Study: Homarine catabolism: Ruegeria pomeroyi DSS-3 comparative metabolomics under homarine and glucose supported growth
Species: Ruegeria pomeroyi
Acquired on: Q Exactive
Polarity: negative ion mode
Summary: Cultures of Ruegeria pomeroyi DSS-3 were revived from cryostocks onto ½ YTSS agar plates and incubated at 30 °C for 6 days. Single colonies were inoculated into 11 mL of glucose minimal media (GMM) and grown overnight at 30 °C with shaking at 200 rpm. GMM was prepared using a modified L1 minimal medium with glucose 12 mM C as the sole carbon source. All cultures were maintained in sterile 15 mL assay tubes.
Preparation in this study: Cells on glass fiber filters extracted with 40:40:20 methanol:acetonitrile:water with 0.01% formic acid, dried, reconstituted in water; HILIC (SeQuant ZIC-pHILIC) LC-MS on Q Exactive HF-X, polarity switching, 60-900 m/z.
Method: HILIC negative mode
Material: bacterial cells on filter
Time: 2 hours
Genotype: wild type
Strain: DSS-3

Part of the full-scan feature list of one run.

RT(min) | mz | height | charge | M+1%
9.42 | 89.0133 | 3.8e4 | - | -
9.42 | 125.9451 | 3.7e4 | - | -
9.42 | 183.0669 | 3.6e4 | - | -
9.47 | 318.0611 | 7.1e4 | - | -
9.49 | 108.9008 | 8.4e4 | - | -
9.53 | 117.0181 | 2.3e5 | - | -
9.53 | 289.1043 | 5.1e4 | - | -
9.55 | 122.0348 | 9.8e4 | - | -
9.56 | 125.9452 | 6.1e4 | - | -
9.58 | 246.0570 | 4.0e5 | - | -
9.58 | 134.8640 | 3.8e5 | - | -
9.58 | 74.9389 | 1.4e5 | - | -
9.58 | 136.8620 | 1.1e5 | - | -
9.58 | 72.9919 | 1.0e5 | - | -
9.58 | 196.0644 | 9.8e4 | - | -
9.58 | 61.0165 | 8.9e4 | - | -
9.58 | 146.8657 | 8.7e4 | - | -
9.58 | 144.8687 | 7.9e4 | - | -
9.58 | 126.9024 | 7.7e4 | - | -
9.58 | 110.8978 | 7.4e4 | - | -
9.58 | 156.9956 | 6.3e4 | - | -
9.58 | 98.9728 | 5.8e4 | - | -
9.58 | 84.0191 | 5.7e4 | - | -
9.58 | 108.9186 | 4.7e4 | - | -
9.58 | 128.8995 | 4.5e4 | - | -
9.58 | 103.0025 | 4.5e4 | - | -
9.58 | 246.9821 | 3.7e4 | - | -
9.60 | 277.0863 | 2.0e5 | - | -
9.60 | 121.0433 | 7.0e4 | - | -
9.60 | 248.9795 | 3.6e4 | - | -
9.61 | 159.0766 | 1.6e5 | - | -
9.61 | 84.9894 | 6.1e4 | - | -
9.63 | 203.1032 | 7.3e4 | - | -
9.63 | 61.0173 | 5.3e4 | - | -
9.64 | 140.9749 | 2.2e5 | - | -
9.64 | 123.9482 | 6.7e4 | - | -
9.64 | 303.9797 | 3.6e4 | - | -
9.66 | 197.9725 | 8.8e4 | - | -
9.66 | 250.0488 | 3.9e4 | - | -
9.69 | 195.9756 | 1.6e5 | - | -
9.69 | 89.9684 | 1.0e5 | - | -
9.70 | 142.9719 | 2.2e5 | - | -
9.70 | 193.9785 | 1.2e5 | - | -
9.70 | 144.9690 | 8.6e4 | - | -
9.72 | 87.9714 | 1.4e5 | - | -
9.72 | 198.9537 | 7.9e4 | - | -
9.72 | 106.9215 | 3.8e4 | - | -
9.74 | 301.9824 | 3.8e4 | - | -
9.75 | 88.0028 | 3.8e5 | - | -
9.75 | 154.0170 | 4.7e4 | - | -
9.77 | 108.9008 | 8.7e4 | - | -
9.78 | 131.0354 | 9.5e4 | - | -
9.80 | 68.9945 | 7.6e4 | - | -
9.80 | 182.0312 | 7.1e4 | - | -
9.80 | 99.9689 | 3.7e4 | - | -
9.80 | 183.0152 | 3.7e4 | - | -
9.81 | 63.9994 | 3.5e4 | - | -
9.83 | 276.9316 | 8.1e4 | - | -
9.84 | 61.0166 | 9.0e4 | - | -
9.84 | 281.0910 | 5.8e4 | - | -
9.86 | 128.8910 | 1.1e5 | - | -
9.86 | 185.0215 | 4.9e4 | - | -
9.87 | 128.0342 | 3.2e5 | 1 | 6
9.87 | 207.0293 | 8.2e4 | - | -
9.87 | 252.9415 | 5.0e4 | - | -
9.87 | 116.0706 | 4.3e4 | - | -
9.87 | 227.1034 | 4.2e4 | - | -
9.89 | 186.0778 | 1.3e5 | - | -
9.89 | 131.0355 | 1.2e5 | - | -
9.89 | 93.0082 | 8.7e4 | - | -
9.89 | 111.0188 | 8.6e4 | - | -
9.89 | 69.0081 | 6.8e4 | - | -
9.89 | 267.0963 | 5.4e4 | - | -
9.89 | 108.0555 | 4.9e4 | - | -
9.89 | 140.0455 | 4.8e4 | - | -
9.89 | 152.0456 | 4.6e4 | - | -
9.89 | 135.0665 | 4.4e4 | - | -
9.89 | 94.0034 | 4.0e4 | - | -
9.89 | 123.0188 | 3.7e4 | - | -
9.89 | 162.0777 | 3.6e4 | - | -
9.89 | 98.0347 | 3.5e4 | - | -
9.91 | 163.0391 | 4.1e4 | - | -
9.92 | 215.0323 | 3.7e5 | - | -
9.92 | 142.9719 | 7.8e4 | - | -
9.92 | 160.0507 | 3.8e4 | - | -
9.92 | 165.0773 | 3.6e4 | - | -
9.94 | 175.0606 | 1.8e5 | - | -
9.94 | 130.8881 | 1.1e5 | - | -
9.95 | 217.0293 | 1.2e5 | - | -
9.95 | 426.9936 | 4.5e4 | - | -
9.97 | 132.8853 | 6.1e4 | - | -
9.97 | 152.8828 | 5.7e4 | - | -
9.97 | 390.8857 | 5.4e4 | - | -
9.97 | 216.0358 | 5.3e4 | - | -
9.97 | 303.0017 | 5.2e4 | - | -
9.98 | 128.9981 | 2.2e5 | - | -
9.98 | 130.9951 | 1.5e5 | - | -
9.98 | 93.0133 | 6.8e4 | - | -
9.98 | 179.0556 | 4.9e4 | - | -
9.98 | 383.1142 | 4.3e4 | - | -
9.98 | 344.0400 | 3.7e4 | - | -
10.00 | 130.9562 | 3.8e5 | - | -
10.00 | 201.0000 | 2.2e5 | - | -
10.00 | 199.0043 | 9.8e4 | - | -
10.00 | 160.0608 | 7.9e4 | - | -
10.00 | 227.0226 | 5.4e4 | - | -
10.00 | 329.1525 | 5.0e4 | - | -
10.00 | 165.0398 | 3.6e4 | - | -
10.02 | 223.0286 | 1.5e5 | - | -
10.02 | 212.9280 | 1.2e5 | - | -
10.02 | 173.8280 | 5.5e4 | - | -
10.02 | 108.0555 | 3.9e4 | - | -
10.02 | 330.1655 | 3.8e4 | - | -
10.02 | 113.0345 | 3.5e4 | - | -
10.03 | 120.0555 | 1.9e5 | - | -
10.03 | 121.0508 | 1.8e5 | - | -
10.03 | 148.0506 | 1.8e5 | - | -
10.03 | 211.9307 | 1.8e5 | - | -
10.03 | 225.0256 | 1.6e5 | - | -
10.03 | 136.0506 | 1.6e5 | - | -
10.03 | 163.0616 | 1.6e5 | - | -
10.03 | 133.0509 | 1.5e5 | - | -
10.03 | 131.0352 | 1.4e5 | - | -
10.03 | 122.0348 | 1.3e5 | - | -
10.03 | 147.0666 | 9.0e4 | - | -
10.03 | 90.0085 | 8.4e4 | - | -
10.03 | 177.0773 | 7.0e4 | - | -
10.03 | 188.0923 | 7.0e4 | - | -
10.03 | 74.9607 | 6.6e4 | - | -
10.03 | 202.0722 | 6.5e4 | - | -
10.03 | 242.1033 | 5.7e4 | - | -
10.03 | 133.0589 | 4.9e4 | - | -
10.03 | 216.0884 | 4.6e4 | - | -
10.03 | 203.0924 | 4.1e4 | - | -
10.03 | 123.0188 | 3.9e4 | - | -
10.03 | 225.0889 | 3.8e4 | - | -
10.03 | 157.9074 | 3.6e4 | - | -
10.05 | 277.0929 | 2.7e5 | 1 | 12
10.05 | 171.8306 | 1.7e5 | - | -
10.05 | 328.1685 | 9.4e4 | - | -
10.05 | 189.0771 | 9.2e4 | - | -
10.05 | 198.0778 | 7.2e4 | - | -
10.05 | 187.0609 | 6.3e4 | - | -
10.05 | 305.0881 | 5.5e4 | - | -
10.05 | 172.0621 | 5.4e4 | - | -
10.05 | 201.0769 | 4.7e4 | - | -
10.05 | 107.0370 | 3.9e4 | - | -
10.05 | 119.0239 | 3.9e4 | - | -
10.06 | 169.8331 | 3.6e5 | - | -
10.06 | 167.8358 | 3.1e5 | - | -
10.06 | 170.8324 | 1.8e5 | - | -
10.06 | 172.8295 | 9.8e4 | - | -
10.06 | 290.9056 | 3.8e4 | - | -
10.08 | 288.9089 | 4.0e5 | - | -
10.08 | 168.8354 | 8.3e4 | - | -
10.10 | 364.8890 | 1.7e5 | - | -
10.10 | 287.9114 | 1.4e5 | - | -
10.10 | 61.0171 | 1.3e5 | - | -
10.10 | 366.8862 | 8.5e4 | - | -
10.10 | 268.9015 | 7.3e4 | - | -
10.10 | 141.0003 | 6.5e4 | - | -
10.10 | 230.9162 | 6.0e4 | - | -
10.10 | 289.9084 | 5.3e4 | - | -
10.11 | 84.0191 | 4.8e4 | - | -
10.13 | 346.8787 | 5.5e4 | - | -
10.13 | 61.0267 | 5.4e4 | - | -
10.13 | 140.9851 | 4.4e4 | - | -
10.13 | 146.0238 | 3.8e4 | - | -
10.16 | 128.0091 | 3.8e4 | - | -
10.16 | 156.9541 | 3.5e4 | - | -
10.18 | 162.0664 | 9.0e4 | - | -
10.18 | 300.9040 | 4.7e4 | - | -
10.18 | 84.9894 | 4.5e4 | - | -
10.20 | 157.0358 | 3.2e5 | - | -
10.20 | 226.8403 | 5.2e4 | - | -
10.20 | 171.1382 | 4.6e4 | - | -
10.21 | 61.0141 | 5.7e4 | - | -
10.21 | 166.9565 | 4.2e4 | - | -
10.23 | 68.0130 | 2.5e5 | - | -
10.23 | 129.0182 | 1.6e5 | - | -
10.23 | 114.0185 | 1.1e5 | - | -
10.23 | 61.0029 | 9.1e4 | - | -
10.23 | 97.0031 | 8.5e4 | - | -
10.23 | 251.0771 | 5.2e4 | - | -
10.23 | 113.0345 | 5.1e4 | - | -
10.23 | 96.0554 | 5.0e4 | - | -
10.23 | 134.0713 | 4.7e4 | - | -
10.24 | 98.9478 | 2.6e5 | - | -
10.24 | 144.9743 | 3.8e4 | - | -
10.24 | 352.9842 | 3.5e4 | - | -
10.26 | 61.0166 | 2.1e5 | - | -
10.26 | 123.9846 | 3.6e4 | - | -
10.28 | 227.2014 | 5.3e4 | - | -
10.29 | 275.1253 | 5.7e4 | - | -
10.29 | 354.8662 | 4.4e4 | - | -
10.31 | 313.9311 | 1.0e5 | - | -
10.31 | 61.0270 | 4.2e4 | - | -
10.33 | 115.0025 | 2.6e5 | - | -
10.33 | 214.0810 | 1.0e5 | - | -
10.33 | 210.9132 | 3.9e4 | - | -
